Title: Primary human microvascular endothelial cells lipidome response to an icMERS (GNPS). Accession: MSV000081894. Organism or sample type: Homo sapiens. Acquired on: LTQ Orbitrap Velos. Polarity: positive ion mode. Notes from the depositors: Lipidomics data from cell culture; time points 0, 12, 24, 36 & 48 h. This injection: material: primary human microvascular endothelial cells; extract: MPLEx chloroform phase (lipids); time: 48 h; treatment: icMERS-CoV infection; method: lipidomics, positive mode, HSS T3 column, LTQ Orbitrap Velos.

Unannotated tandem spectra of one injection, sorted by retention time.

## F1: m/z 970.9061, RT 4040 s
mz: [631.8665, 632.7555, 658.6539, 910.8793, 913.1037, 934.9462, 938.9657, 952.9799, 954.0260, 970.9063]
intensity: [0.147, 0.116, 0.104, 0.117, 0.104, 0.128, 0.205, 0.766, 0.167, 1.000]

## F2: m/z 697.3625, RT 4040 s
mz: [352.3925, 510.5229, 524.5380, 538.5538, 552.5694, 566.5852, 580.6003, 594.6164, 608.6315, 678.7160]
intensity: [1.000, 0.446, 0.476, 0.379, 0.370, 0.360, 0.380, 0.401, 0.371, 0.587]

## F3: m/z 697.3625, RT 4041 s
mz: [323.3077, 510.5488, 524.5513, 538.6099, 552.5912, 580.6285, 594.6749, 608.6596, 678.7630, 679.7567]
intensity: [0.085, 0.124, 0.123, 0.110, 0.081, 0.088, 0.092, 0.107, 1.000, 0.902]

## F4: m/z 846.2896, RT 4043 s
mz: [147.0652, 149.0444, 184.0727, 207.0317, 221.0836, 225.0422, 239.0942, 281.0501, 295.1020, 299.0608]
intensity: [0.113, 0.281, 1.000, 0.172, 0.723, 0.390, 0.203, 0.283, 0.181, 0.181]

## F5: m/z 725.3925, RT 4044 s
mz: [339.9684, 351.3666, 364.3924, 524.6437, 623.7374, 627.6835, 669.6136, 706.7798, 707.7340, 708.4364]
intensity: [0.238, 1.000, 0.138, 0.087, 0.113, 0.086, 0.569, 0.330, 0.893, 0.599]

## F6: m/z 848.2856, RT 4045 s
mz: [147.0650, 149.0442, 184.0725, 207.0314, 221.0834, 222.0839, 225.0421, 239.0939, 281.0498, 299.0605]
intensity: [0.232, 0.657, 0.968, 0.361, 1.000, 0.256, 0.756, 0.273, 0.399, 0.246]

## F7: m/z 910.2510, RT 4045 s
mz: [149.0442, 184.0726, 185.0763, 221.0833, 341.0162, 342.0165, 343.0139, 355.0677, 356.0692, 357.0660]
intensity: [0.098, 1.000, 0.108, 0.119, 0.081, 0.071, 0.119, 0.075, 0.070, 0.136]

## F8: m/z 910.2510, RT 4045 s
mz: [355.1519, 356.0750, 357.1074, 429.1506, 430.1252, 431.1157, 432.1173, 433.1779, 891.9896, 893.0453]
intensity: [0.267, 0.221, 0.353, 0.280, 0.433, 1.000, 0.428, 0.261, 0.354, 0.342]

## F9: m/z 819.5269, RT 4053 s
mz: [184.0862, 321.9552, 333.4105, 445.4421, 463.4124, 464.1105, 634.6191, 763.6332, 800.9026, 802.2087]
intensity: [0.025, 0.159, 0.014, 0.555, 1.000, 0.019, 0.027, 0.016, 0.044, 0.241]

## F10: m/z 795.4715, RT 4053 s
mz: [184.0675, 339.9643, 393.4379, 403.4312, 421.4218, 654.6313, 739.6764, 776.8109, 777.8110, 778.5308]
intensity: [0.039, 0.137, 0.073, 0.387, 1.000, 0.039, 0.071, 0.076, 0.225, 0.249]

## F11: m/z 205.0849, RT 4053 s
mz: [91.0924, 123.0485, 154.8038, 205.0863]
intensity: [0.738, 0.566, 0.625, 1.000]

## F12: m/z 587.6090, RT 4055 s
mz: [167.1259, 177.1788, 191.1853, 233.1609, 529.5275, 531.5333, 543.6360, 551.5294, 569.5429, 570.3435]
intensity: [0.097, 0.035, 0.120, 0.037, 0.085, 0.053, 0.035, 0.064, 1.000, 0.055]

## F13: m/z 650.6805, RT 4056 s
mz: [323.3504, 324.3371, 366.4543, 380.3902, 382.4138, 566.6672, 604.8012, 618.6790, 632.7158, 633.7233]
intensity: [0.080, 0.131, 0.078, 0.079, 0.147, 0.248, 0.080, 0.236, 1.000, 0.285]

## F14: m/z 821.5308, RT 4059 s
mz: [322.0190, 324.1069, 445.5153, 446.4729, 463.4591, 747.6858, 765.8332, 802.7417, 803.8162, 804.5680]
intensity: [0.237, 0.151, 0.289, 0.304, 1.000, 0.062, 0.065, 0.096, 0.469, 0.538]

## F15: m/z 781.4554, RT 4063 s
mz: [339.9965, 389.4129, 407.3851, 724.6664, 725.6133, 746.7369, 762.1435, 762.9261, 764.1747, 764.9212]
intensity: [0.171, 0.410, 1.000, 0.027, 0.133, 0.030, 0.022, 0.089, 0.559, 0.026]

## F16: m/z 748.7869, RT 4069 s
mz: [184.0034, 364.2798, 449.4932, 690.7983, 692.7041, 701.6283, 712.7103, 713.7253, 730.7624, 731.7499]
intensity: [0.314, 0.092, 0.061, 0.065, 0.100, 0.076, 0.069, 0.166, 0.683, 1.000]

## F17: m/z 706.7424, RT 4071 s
mz: [183.9827, 366.4357, 646.6588, 648.6399, 660.8191, 670.7341, 671.6376, 674.7260, 688.6824, 689.6600]
intensity: [0.163, 0.040, 0.047, 0.089, 0.045, 0.083, 0.059, 0.043, 1.000, 0.600]

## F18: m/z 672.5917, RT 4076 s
mz: [150.0370, 284.3516, 330.2994, 402.2751, 420.3192, 654.7744, 655.7084]
intensity: [0.054, 1.000, 0.020, 0.119, 0.417, 0.054, 0.027]

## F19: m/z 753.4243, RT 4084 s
mz: [340.0288, 361.3596, 379.3549, 641.6135, 695.6697, 696.6835, 697.6555, 734.7980, 735.8252, 736.5132]
intensity: [0.042, 0.071, 0.189, 0.086, 0.037, 0.421, 1.000, 0.053, 0.111, 0.072]

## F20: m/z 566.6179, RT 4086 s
mz: [153.1521, 267.3311, 298.3206, 300.3693, 314.3211, 326.4067, 356.4308, 536.6151, 548.5688, 549.5993]
intensity: [0.034, 0.075, 0.055, 0.951, 0.023, 0.059, 0.050, 0.024, 0.336, 1.000]

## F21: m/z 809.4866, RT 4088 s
mz: [277.2393, 305.2927, 333.3537, 339.9639, 417.4261, 435.4108, 436.0576, 753.6058, 791.1625, 792.2909]
intensity: [0.010, 0.012, 0.012, 0.154, 0.470, 1.000, 0.017, 0.034, 0.043, 0.206]

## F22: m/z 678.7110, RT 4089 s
mz: [352.3925, 353.3958, 356.3878, 366.3719, 367.3752, 370.3667, 660.7000, 661.7032, 662.7152, 678.7101]
intensity: [0.170, 0.042, 0.026, 0.170, 0.042, 0.009, 0.103, 0.058, 0.008, 1.000]

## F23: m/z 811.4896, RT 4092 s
mz: [319.2553, 340.1271, 341.2090, 342.1928, 419.5067, 435.4928, 436.4964, 437.4650, 793.8009, 794.5496]
intensity: [0.049, 0.134, 0.109, 0.117, 0.637, 1.000, 0.752, 0.992, 0.334, 0.529]

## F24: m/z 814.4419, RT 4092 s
mz: [95.0850, 109.1005, 123.1165, 184.0726, 185.0763, 313.2723, 339.2883, 543.4389, 547.4717, 814.4418]
intensity: [0.043, 0.056, 0.043, 1.000, 0.075, 0.044, 0.059, 0.059, 0.042, 0.204]

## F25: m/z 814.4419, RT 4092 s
mz: [184.0382, 476.4096, 502.4822, 543.4667, 547.5212, 629.6243, 795.8665, 796.8326, 797.7521, 814.4372]
intensity: [0.085, 0.039, 0.027, 0.056, 0.059, 0.087, 0.120, 0.106, 0.112, 1.000]

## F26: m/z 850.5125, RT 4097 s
mz: [91.0384, 121.0981, 142.0111, 184.0727, 210.1157, 405.7134, 631.3054, 661.5908]
intensity: [0.025, 0.025, 0.027, 1.000, 0.022, 0.025, 0.026, 0.029]

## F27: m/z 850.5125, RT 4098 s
mz: [184.1245, 467.4283, 493.4778, 495.5035, 549.5600, 794.7456, 815.7045, 832.0630, 832.8752, 833.9169]
intensity: [0.257, 0.198, 0.210, 0.267, 0.408, 0.707, 0.422, 0.354, 1.000, 0.409]

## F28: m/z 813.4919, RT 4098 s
mz: [184.0164, 342.1216, 418.4315, 419.4583, 435.4305, 436.4551, 437.4562, 628.6241, 795.6447, 796.6439]
intensity: [0.362, 0.091, 0.101, 0.210, 0.124, 0.207, 0.480, 0.070, 1.000, 0.428]

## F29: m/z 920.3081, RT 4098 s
mz: [147.0650, 149.0443, 207.0317, 221.0836, 222.0841, 225.0422, 239.0941, 281.0500, 282.0504, 299.0607]
intensity: [0.203, 0.645, 0.333, 1.000, 0.281, 0.780, 0.288, 0.467, 0.189, 0.301]

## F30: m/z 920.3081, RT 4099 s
mz: [147.0651, 149.0443, 207.0316, 221.0835, 225.0421, 239.0940, 281.0500, 295.1018, 299.0606, 355.0685]
intensity: [0.161, 0.415, 0.255, 1.000, 0.590, 0.291, 0.411, 0.211, 0.258, 0.111]

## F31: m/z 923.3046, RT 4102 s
mz: [149.0442, 184.0726, 207.0315, 221.0834, 222.0837, 223.0800, 225.0420, 226.0422, 239.0941, 281.0499]
intensity: [0.532, 0.277, 0.268, 1.000, 0.421, 0.269, 0.594, 0.243, 0.290, 0.311]

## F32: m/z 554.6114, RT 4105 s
mz: [296.8300, 297.9694, 302.0780, 535.4259, 536.4822]
intensity: [0.118, 0.292, 0.024, 0.052, 1.000]

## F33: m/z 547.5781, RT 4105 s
mz: [151.1081, 193.1418, 351.3560, 379.3737, 393.4509, 421.4448, 463.5471, 474.4223, 529.5821, 530.5394]
intensity: [0.232, 0.149, 0.125, 0.123, 0.136, 0.138, 0.147, 0.306, 1.000, 0.364]

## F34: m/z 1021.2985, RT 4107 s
mz: [468.5511, 469.5599, 525.6833, 552.6614, 553.6674, 630.4793, 658.6120, 659.6642, 1003.0477, 1004.0862]
intensity: [0.683, 0.452, 0.183, 1.000, 0.983, 0.269, 0.410, 0.293, 0.706, 0.501]

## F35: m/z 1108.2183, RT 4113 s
mz: [296.3302, 297.3337, 298.3372, 535.5981, 536.6031, 552.6066, 553.6098, 554.6127, 555.6155, 556.6183]
intensity: [0.045, 0.064, 0.034, 0.016, 0.022, 0.154, 0.667, 1.000, 0.719, 0.206]

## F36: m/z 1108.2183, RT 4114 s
mz: [553.2796, 553.9675, 554.6092, 555.3878, 556.4132]
intensity: [0.379, 0.753, 1.000, 0.521, 0.091]

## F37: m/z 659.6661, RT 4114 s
mz: [95.0849, 97.1006, 109.1006, 111.1162, 113.0591, 123.1163, 137.1320, 151.1475, 155.1060, 659.6754]
intensity: [0.770, 0.457, 1.000, 0.409, 0.662, 0.972, 0.727, 0.595, 0.388, 0.817]

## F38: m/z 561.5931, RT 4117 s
mz: [165.0987, 379.4016, 393.4758, 407.4311, 421.4029, 435.5162, 449.4501, 463.5488, 505.5489, 543.5585]
intensity: [0.139, 0.148, 0.170, 0.138, 0.143, 0.142, 0.139, 0.127, 0.146, 1.000]

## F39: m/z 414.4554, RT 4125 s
mz: [358.3910]
intensity: [1.000]

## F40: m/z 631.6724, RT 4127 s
mz: [151.1722, 179.1755, 193.1564, 207.2348, 379.4361, 573.7512, 595.6760, 612.9423, 613.7399, 614.6619]
intensity: [0.107, 0.042, 0.100, 0.032, 0.043, 0.041, 0.058, 0.085, 1.000, 0.101]

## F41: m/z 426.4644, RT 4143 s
mz: [254.3047, 324.3705, 338.4166, 339.3723, 340.3739, 356.3701, 356.9948, 382.4287, 426.4612]
intensity: [0.010, 0.020, 0.914, 0.534, 0.048, 0.553, 0.024, 0.033, 1.000]

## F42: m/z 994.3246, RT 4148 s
mz: [147.0650, 149.0443, 207.0317, 221.0835, 225.0421, 239.0941, 281.0500, 295.1021, 299.0609, 355.0699]
intensity: [0.159, 0.426, 0.255, 1.000, 0.583, 0.271, 0.392, 0.161, 0.247, 0.116]

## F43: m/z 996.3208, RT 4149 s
mz: [147.0650, 149.0442, 207.0312, 221.0835, 222.0841, 223.0799, 225.0421, 239.0944, 281.0500, 299.0605]
intensity: [0.162, 0.406, 0.265, 1.000, 0.200, 0.174, 0.642, 0.287, 0.324, 0.236]

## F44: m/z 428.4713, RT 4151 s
mz: [338.3768, 339.3801, 340.3838, 341.3936, 342.3990, 356.3872, 357.3903, 358.3936, 384.4459, 428.4715]
intensity: [0.076, 0.380, 0.366, 0.067, 0.022, 0.038, 0.252, 0.269, 0.017, 1.000]

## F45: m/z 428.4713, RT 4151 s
mz: [283.3471, 338.4050, 339.4116, 340.4210, 341.3993, 342.4236, 358.4403]
intensity: [0.015, 0.116, 0.613, 1.000, 0.385, 0.034, 0.397]

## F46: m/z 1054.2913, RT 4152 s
mz: [149.0443, 221.0834, 225.0421, 281.0501, 285.0085, 299.0603, 341.0161, 355.0687, 359.0270, 415.0357]
intensity: [0.506, 0.896, 0.409, 0.848, 0.306, 0.629, 0.668, 1.000, 0.460, 0.346]

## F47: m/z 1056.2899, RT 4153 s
mz: [149.0442, 221.0835, 225.0421, 281.0500, 299.0605, 341.0164, 355.0686, 356.0689, 357.0663, 359.0268]
intensity: [0.767, 1.000, 0.508, 0.887, 0.499, 0.562, 0.897, 0.353, 0.356, 0.362]

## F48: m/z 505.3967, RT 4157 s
mz: [137.0500, 151.1576, 193.2297, 265.3040, 281.3281, 361.3341, 431.4791, 469.5251, 487.5311, 488.4590]
intensity: [0.089, 0.103, 0.088, 0.081, 0.065, 0.044, 0.048, 0.061, 1.000, 0.102]

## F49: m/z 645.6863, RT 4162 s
mz: [393.4806, 477.5072, 519.5654, 561.6627, 587.7195, 589.6815, 603.6893, 609.6962, 627.7114, 628.6374]
intensity: [0.059, 0.060, 0.061, 0.068, 0.073, 0.058, 0.078, 0.084, 1.000, 0.054]

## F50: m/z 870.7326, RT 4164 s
mz: [439.3545, 455.3171, 467.4520, 483.3768, 523.4880, 551.5102, 683.6126, 711.7186, 852.9349, 853.8155]
intensity: [0.375, 0.183, 0.353, 0.206, 0.764, 1.000, 0.238, 0.189, 0.248, 0.179]

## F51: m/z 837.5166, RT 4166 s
mz: [339.9478, 361.4271, 389.4556, 445.4521, 462.0127, 463.4687, 780.7736, 781.6777, 819.8210, 820.5785]
intensity: [0.150, 0.014, 0.015, 0.573, 0.015, 1.000, 0.022, 0.023, 0.064, 0.109]

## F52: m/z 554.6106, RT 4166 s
mz: [296.3304, 297.3338, 298.3370, 300.3251, 301.3284, 535.5994, 536.6029, 554.6127]
intensity: [0.221, 0.291, 0.040, 0.026, 0.033, 0.163, 0.052, 1.000]

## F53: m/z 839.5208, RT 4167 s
mz: [339.9881, 445.5283, 446.5201, 447.5149, 463.4945, 464.5386, 465.5145, 792.6793, 821.9954, 822.6379]
intensity: [0.157, 0.504, 0.313, 0.482, 0.900, 0.573, 1.000, 0.264, 0.361, 0.304]

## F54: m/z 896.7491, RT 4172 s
mz: [467.3708, 549.4957, 577.6208, 597.5132, 598.5109, 599.4981, 600.5501, 601.5427, 879.0690, 879.7761]
intensity: [0.093, 0.082, 0.105, 0.074, 0.178, 0.230, 0.106, 0.114, 0.117, 1.000]

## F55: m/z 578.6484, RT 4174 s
mz: [294.3143, 296.3299, 322.3456, 324.3618, 560.6104, 561.6148]
intensity: [0.675, 0.180, 0.229, 0.608, 1.000, 0.255]

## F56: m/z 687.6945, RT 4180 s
mz: [463.4617, 477.4670, 505.5231, 519.5200, 533.5075, 547.5475, 561.5573, 603.5958, 651.7482, 669.7010]
intensity: [0.093, 0.092, 0.093, 0.105, 0.093, 0.100, 0.104, 0.095, 0.101, 1.000]

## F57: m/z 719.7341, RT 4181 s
mz: [183.9886, 643.7004, 645.7916, 659.6808, 663.6960, 683.7302, 684.7298, 700.8034, 701.7444, 702.7216]
intensity: [0.073, 0.040, 0.039, 0.064, 0.091, 0.213, 0.149, 0.057, 1.000, 0.735]

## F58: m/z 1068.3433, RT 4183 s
mz: [147.0650, 149.0443, 207.0316, 221.0835, 225.0421, 239.0940, 281.0500, 295.1019, 299.0605, 355.0686]
intensity: [0.158, 0.382, 0.291, 1.000, 0.648, 0.268, 0.434, 0.151, 0.283, 0.118]

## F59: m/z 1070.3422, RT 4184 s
mz: [147.0650, 149.0443, 207.0316, 221.0834, 222.0843, 225.0421, 239.0941, 281.0501, 295.1014, 299.0609]
intensity: [0.194, 0.517, 0.250, 1.000, 0.195, 0.643, 0.273, 0.372, 0.135, 0.251]

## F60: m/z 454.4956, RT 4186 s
mz: [216.2345, 282.3425, 283.3223, 284.3112, 300.3127, 341.3558, 399.0485, 410.4686]
intensity: [0.239, 0.756, 0.342, 0.467, 1.000, 0.020, 0.020, 0.084]

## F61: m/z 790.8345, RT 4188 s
mz: [184.0882, 397.3882, 605.6304, 649.8291, 727.7374, 730.8620, 755.9252, 771.8914, 772.9556, 773.8736]
intensity: [0.025, 0.055, 1.000, 0.020, 0.017, 0.018, 0.058, 0.018, 0.202, 0.455]

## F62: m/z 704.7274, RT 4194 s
mz: [630.8205, 646.7471, 648.7079, 662.8331, 668.8719, 669.7609, 672.8029, 685.8598, 686.7960, 687.7641]
intensity: [0.031, 0.054, 0.040, 0.033, 0.151, 0.064, 0.040, 0.060, 1.000, 0.394]

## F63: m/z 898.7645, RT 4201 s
mz: [437.3535, 439.3589, 465.3804, 467.3431, 483.3298, 523.4818, 551.5012, 711.6248, 721.6065, 722.6520]
intensity: [0.139, 0.145, 0.384, 0.630, 0.161, 0.123, 1.000, 0.205, 0.160, 0.418]

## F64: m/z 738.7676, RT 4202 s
mz: [631.7063, 667.8562, 673.8797, 675.8674, 682.5741, 685.8542, 702.9859, 703.7982, 720.7711, 721.7361]
intensity: [0.174, 0.106, 0.150, 0.221, 0.241, 0.164, 0.166, 0.415, 1.000, 0.490]

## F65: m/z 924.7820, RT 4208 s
mz: [467.3939, 491.4014, 493.4244, 509.4041, 577.5665, 593.5414, 737.6968, 747.6656, 748.7066, 765.7510]
intensity: [1.000, 0.264, 0.316, 0.597, 0.651, 0.450, 0.408, 0.203, 0.559, 0.287]

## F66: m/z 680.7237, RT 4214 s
mz: [173.1310, 201.1477, 323.3877, 324.3633, 356.4362, 624.7711, 645.7650, 661.8775, 662.8574, 663.8037]
intensity: [0.184, 0.676, 0.175, 0.218, 0.429, 0.217, 0.182, 0.149, 0.666, 1.000]

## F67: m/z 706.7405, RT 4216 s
mz: [549.6539, 622.8557, 632.8354, 653.7721, 670.9363, 671.8185, 672.7592, 688.8116, 689.8227, 706.7425]
intensity: [0.019, 0.041, 0.029, 0.122, 0.042, 1.000, 0.016, 0.145, 0.319, 0.777]

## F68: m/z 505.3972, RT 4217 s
mz: [125.1080, 137.1043, 193.1713, 221.2756, 253.2130, 351.3426, 379.3640, 469.5015, 487.5530, 488.3698]
intensity: [0.056, 0.095, 0.112, 0.051, 0.068, 0.060, 0.059, 0.073, 1.000, 0.072]

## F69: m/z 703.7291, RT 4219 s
mz: [184.0774, 338.4055, 627.7191, 643.7132, 645.7311, 647.6138, 661.6975, 667.7388, 685.7534, 686.6751]
intensity: [0.037, 0.034, 0.034, 0.044, 0.075, 0.055, 0.049, 0.169, 1.000, 0.149]

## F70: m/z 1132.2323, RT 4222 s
mz: [296.9186, 534.9894, 552.7931, 553.5762, 562.7731, 580.7997, 581.5444, 582.5198]
intensity: [0.013, 0.015, 0.995, 0.259, 0.012, 1.000, 0.248, 0.014]

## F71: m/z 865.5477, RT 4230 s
mz: [333.3480, 340.0134, 361.3796, 473.5345, 489.9706, 491.5217, 809.9070, 846.8847, 847.8730, 848.5468]
intensity: [0.014, 0.120, 0.016, 0.627, 0.012, 1.000, 0.013, 0.042, 0.090, 0.107]

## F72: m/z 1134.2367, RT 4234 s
mz: [296.3584, 552.7194, 553.6140, 554.5472, 580.7800, 581.6489, 582.5659]
intensity: [0.010, 0.611, 0.879, 0.288, 0.629, 1.000, 0.347]

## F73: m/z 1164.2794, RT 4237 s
mz: [564.7010, 580.7794, 581.7781, 582.7153, 583.6429, 584.6056]
intensity: [0.011, 0.162, 0.647, 1.000, 0.668, 0.176]

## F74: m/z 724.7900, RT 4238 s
mz: [364.2704, 437.5379, 668.8652, 669.6421, 671.9028, 675.7948, 688.9102, 689.8215, 706.8369, 707.8297]
intensity: [0.018, 0.013, 0.011, 0.023, 0.016, 0.014, 0.116, 0.214, 1.000, 0.054]

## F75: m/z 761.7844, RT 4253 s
mz: [97.1002, 109.1008, 123.1165, 124.9994, 137.1326, 184.0726, 185.0759, 743.7695]
intensity: [0.013, 0.027, 0.030, 0.037, 0.012, 1.000, 0.142, 0.016]

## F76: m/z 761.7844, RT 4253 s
mz: [184.0458, 185.0739, 701.8516, 705.9335, 707.8849, 725.7912, 726.8416, 727.9236, 743.8030, 744.8276]
intensity: [0.344, 0.070, 0.049, 0.058, 0.033, 0.191, 0.190, 0.034, 1.000, 0.849]

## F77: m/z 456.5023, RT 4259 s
mz: [206.8589, 221.9590, 226.9271, 296.0757, 300.3251, 301.3282, 302.3315, 302.7040, 311.3500, 340.3855]
intensity: [0.013, 0.011, 0.014, 0.011, 0.271, 1.000, 0.891, 0.015, 0.013, 0.015]

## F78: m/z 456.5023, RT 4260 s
mz: [300.3766, 301.3615, 302.3138]
intensity: [0.248, 1.000, 0.891]

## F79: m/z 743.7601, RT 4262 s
mz: [309.2697, 323.2391, 351.2747, 407.3370, 449.4301, 491.3718, 519.4976, 685.6949, 707.7758, 725.7563]
intensity: [0.069, 0.076, 0.062, 0.062, 0.061, 0.060, 0.065, 0.067, 0.107, 1.000]

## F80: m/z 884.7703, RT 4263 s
mz: [537.4786, 563.5078, 565.5391, 585.5806, 597.5198, 599.5500, 611.5381, 625.5472, 867.0370, 867.8270]
intensity: [0.093, 1.000, 0.106, 0.056, 0.055, 0.107, 0.145, 0.072, 0.199, 0.625]

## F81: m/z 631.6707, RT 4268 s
mz: [151.1182, 390.4536, 463.5010, 477.5691, 491.5437, 505.6001, 547.6389, 561.6655, 613.7536, 614.7083]
intensity: [0.106, 0.177, 0.106, 0.106, 0.100, 0.138, 0.112, 0.100, 1.000, 0.108]

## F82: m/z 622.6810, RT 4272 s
mz: [267.2337, 282.3158, 300.3464, 323.3589, 328.3424, 356.3799, 426.4804, 534.6041, 604.7405, 605.6605]
intensity: [0.060, 0.135, 0.574, 0.058, 0.062, 1.000, 0.092, 0.063, 0.245, 0.369]

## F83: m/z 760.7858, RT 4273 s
mz: [184.0263, 702.7932, 703.8138, 704.8668, 707.8865, 724.8467, 725.8056, 741.9825, 742.9147, 743.8440]
intensity: [0.298, 0.029, 0.023, 0.115, 0.025, 0.052, 0.138, 0.051, 0.450, 1.000]

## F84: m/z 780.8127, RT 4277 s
mz: [509.5953, 692.8148, 697.9514, 715.9799, 717.9363, 727.9391, 729.8279, 745.9352, 762.8748, 763.9053]
intensity: [0.312, 0.256, 0.321, 0.421, 0.301, 0.392, 0.302, 0.801, 1.000, 0.546]

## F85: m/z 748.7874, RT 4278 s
mz: [424.4003, 655.7073, 674.8451, 695.7411, 712.8344, 713.7562, 714.6735, 730.8544, 731.7816, 748.7944]
intensity: [0.023, 0.018, 0.030, 0.137, 0.046, 1.000, 0.016, 0.159, 0.259, 0.143]

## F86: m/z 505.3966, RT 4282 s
mz: [109.1366, 123.0886, 125.1362, 137.1311, 193.1664, 337.3856, 393.1926, 421.4774, 449.5312, 487.4988]
intensity: [0.097, 0.174, 0.106, 0.095, 0.092, 0.091, 0.105, 0.146, 0.100, 1.000]

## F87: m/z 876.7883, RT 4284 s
mz: [575.6432, 576.6185, 577.5440, 578.5297, 579.5163, 602.6059, 603.6154, 604.6128, 605.5523, 859.7791]
intensity: [0.266, 0.872, 1.000, 0.212, 0.229, 0.259, 0.403, 0.417, 0.492, 0.709]

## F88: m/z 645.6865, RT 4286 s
mz: [449.5043, 463.5488, 477.5485, 505.6117, 519.5985, 547.6415, 561.6298, 575.6415, 589.7727, 627.7416]
intensity: [0.149, 0.133, 0.148, 0.141, 0.156, 0.143, 0.145, 0.128, 0.174, 1.000]

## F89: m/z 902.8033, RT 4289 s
mz: [601.6679, 602.6542, 603.6015, 604.5774, 605.5630, 630.6626, 631.6527, 867.8975, 885.0544, 885.8810]
intensity: [0.265, 0.936, 1.000, 0.398, 0.402, 0.028, 0.033, 0.111, 0.141, 0.871]

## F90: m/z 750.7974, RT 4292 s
mz: [364.2393, 390.2541, 657.8102, 676.6899, 687.7128, 689.6381, 697.6860, 715.7223, 732.7273, 733.7546]
intensity: [0.017, 0.016, 0.014, 0.031, 0.021, 0.018, 0.120, 1.000, 0.156, 0.548]

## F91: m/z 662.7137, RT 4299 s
mz: [284.2803, 312.3796, 326.3825, 340.3684, 341.0887, 356.4060, 607.4377, 627.8126, 644.7598, 645.7465]
intensity: [0.474, 0.041, 0.043, 1.000, 0.048, 0.125, 0.031, 0.022, 0.157, 0.235]

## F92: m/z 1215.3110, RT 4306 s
mz: [353.4330, 589.7365, 591.9476, 606.7590, 607.7228, 608.8206, 609.8669, 610.9844, 611.9344, 907.6013]
intensity: [0.016, 0.035, 0.011, 0.870, 0.930, 0.859, 1.000, 0.019, 0.015, 0.017]

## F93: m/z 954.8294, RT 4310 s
mz: [603.5705, 604.5773, 605.5836, 653.6089, 654.5936, 655.5798, 919.8873, 936.1995, 936.9455, 937.8616]
intensity: [0.102, 0.232, 0.171, 0.091, 0.297, 0.274, 0.053, 0.034, 0.281, 1.000]

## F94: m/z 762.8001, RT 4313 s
mz: [183.9437, 283.2107, 311.1327, 325.3143, 709.8867, 726.9886, 727.7892, 744.8920, 745.7823, 762.8055]
intensity: [0.074, 0.047, 0.046, 0.040, 0.049, 0.042, 0.395, 0.375, 1.000, 0.316]

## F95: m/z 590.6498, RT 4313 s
mz: [296.3307, 352.3935, 562.6275, 590.6580]
intensity: [0.013, 0.012, 0.006, 1.000]

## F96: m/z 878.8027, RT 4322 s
mz: [551.6130, 577.7107, 578.6833, 579.5875, 603.6879, 604.6709, 605.6321, 606.6227, 607.6454, 861.8329]
intensity: [0.040, 0.316, 1.000, 0.955, 0.089, 0.352, 0.411, 0.041, 0.052, 0.299]

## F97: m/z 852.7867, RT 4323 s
mz: [550.5912, 551.5978, 552.5775, 553.5139, 577.6149, 578.6011, 579.5297, 606.5911, 607.5728, 835.7399]
intensity: [0.074, 0.261, 0.600, 0.574, 0.232, 0.891, 1.000, 0.078, 0.095, 0.186]

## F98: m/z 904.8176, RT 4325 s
mz: [576.5845, 577.5923, 603.9522, 604.7012, 605.4948, 631.6429, 632.6710, 633.6321, 886.8705, 887.8391]
intensity: [0.035, 0.031, 0.557, 1.000, 0.849, 0.033, 0.045, 0.036, 0.135, 0.267]

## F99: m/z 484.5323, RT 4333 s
mz: [328.3554, 329.3592, 330.3625, 339.3810, 340.3833, 356.3866, 357.3907, 358.3935, 424.9315, 448.9720]
intensity: [0.160, 0.722, 0.663, 0.131, 0.214, 0.139, 0.846, 1.000, 0.038, 0.036]

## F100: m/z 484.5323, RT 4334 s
mz: [329.4073, 330.4022, 338.3766, 340.4213, 358.4334, 359.1485]
intensity: [0.939, 1.000, 0.014, 0.017, 0.645, 0.018]
